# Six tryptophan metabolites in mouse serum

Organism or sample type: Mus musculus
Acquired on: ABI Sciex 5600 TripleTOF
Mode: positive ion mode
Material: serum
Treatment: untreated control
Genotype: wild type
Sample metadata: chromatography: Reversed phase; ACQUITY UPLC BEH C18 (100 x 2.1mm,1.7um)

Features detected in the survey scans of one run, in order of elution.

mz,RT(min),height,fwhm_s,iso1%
387.200,3.13,2.9e2,57,-
541.395,3.13,2.8e2,57,-
249.183,3.13,1.9e2,52,-
332.214,3.17,4.2e2,21,-
330.195,3.17,2.5e2,10,-
415.231,3.17,2.1e2,81,-
125.986,3.17,1.4e2,43,-
360.208,3.21,2.5e2,17,-
132.102,3.21,2.3e2,19,-
241.106,3.25,6.3e2,24,-
212.090,3.25,4.4e2,12,-
563.377,3.25,3.6e2,24,-
149.024,3.25,2.7e2,21,-
102.092,3.25,2.7e2,21,-
285.277,3.29,1.2e3,14,-
118.086,3.29,1.1e3,10,-
459.259,3.29,8.1e2,17,-
313.903,3.29,5.6e2,19,-
329.158,3.29,4.5e2,24,-
184.985,3.29,3.8e2,19,-
130.159,3.29,1.4e2,62,-
190.045,3.33,1.0e3,7,-
547.347,3.33,4.8e2,12,-
429.245,3.33,3.6e2,24,-
517.300,3.33,3.2e2,43,-
627.433,3.33,2.7e2,17,-
229.069,3.33,2.6e2,10,-
352.237,3.33,2.1e2,19,-
198.079,3.33,2.1e2,14,-
241.068,3.33,1.9e2,38,-
82.015,3.33,1.5e2,10,-
169.018,3.37,1.1e3,7,-
199.029,3.41,7.9e2,7,-
335.128,3.41,5.5e2,19,-
445.119,3.41,1.1e2,14,-
69.013,3.41,9.4e1,29,-
53.844,3.41,8.9e1,33,-
200.035,3.45,2.3e2,10,-
181.047,3.49,1.5e3,7,-
426.313,3.49,3.2e2,10,-
473.273,3.49,2.2e2,24,-
241.141,3.49,1.3e2,14,-
225.074,3.53,9.9e2,7,-
185.080,3.53,6.0e2,24,-
108.080,3.53,1.3e2,19,-
476.292,3.53,9.8e1,21,-
412.293,3.53,8.2e1,26,-
332.961,3.53,6.8e1,19,-
354.079,3.57,4.2e2,10,-
408.144,3.57,2.3e2,10,-
98.961,3.57,1.7e2,26,-
130.966,3.61,1.7e3,247,-
112.956,3.61,1.1e3,36,-
302.167,3.61,2.6e2,17,-
193.926,3.61,2.1e2,64,-
177.949,3.61,1.9e2,29,-
187.924,3.61,1.8e2,36,-
330.198,3.61,1.8e2,26,-
153.054,3.61,1.7e2,24,-
294.197,3.61,1.7e2,29,-
116.071,3.61,1.6e2,38,-
635.142,3.61,1.6e2,17,-
628.431,3.61,1.6e2,21,-
216.129,3.61,1.4e2,24,-
164.920,3.61,1.2e2,29,-
373.185,3.61,1.2e2,14,-
201.074,3.61,1.1e2,26,-
299.182,3.61,1.1e2,21,-
253.181,3.61,1.1e2,21,-
446.280,3.61,1.0e2,19,-
245.101,3.61,1.0e2,21,-
56.942,3.61,9.2e1,24,-
443.260,3.61,9.0e1,21,-
62.024,3.61,8.4e1,14,-
181.925,3.61,7.8e1,21,-
108.961,3.61,5.7e1,21,-
185.923,3.64,1.1e2,14,-
156.042,3.64,9.4e1,21,-
440.322,3.64,8.5e1,19,-
327.143,3.64,7.4e1,21,-
213.073,3.68,3.0e2,14,-
210.928,3.68,2.2e2,19,-
155.068,3.68,2.0e2,12,-
561.323,3.68,1.4e2,19,-
293.857,3.68,1.3e2,24,-
126.967,3.68,1.3e2,14,-
322.871,3.68,1.3e2,24,-
161.011,3.68,1.2e2,17,-
269.101,3.68,1.2e2,21,-
231.159,3.68,1.1e2,31,-
184.059,3.68,1.0e2,21,-
138.971,3.68,1.0e2,21,-
151.036,3.68,6.6e1,21,-
336.156,3.72,6.5e2,12,-
395.264,3.72,4.8e2,78,-
426.311,3.72,4.7e2,12,-
159.964,3.72,4.5e2,14,-
505.334,3.72,4.2e2,97,-
410.281,3.72,4.0e2,10,-
315.142,3.72,3.6e2,21,-
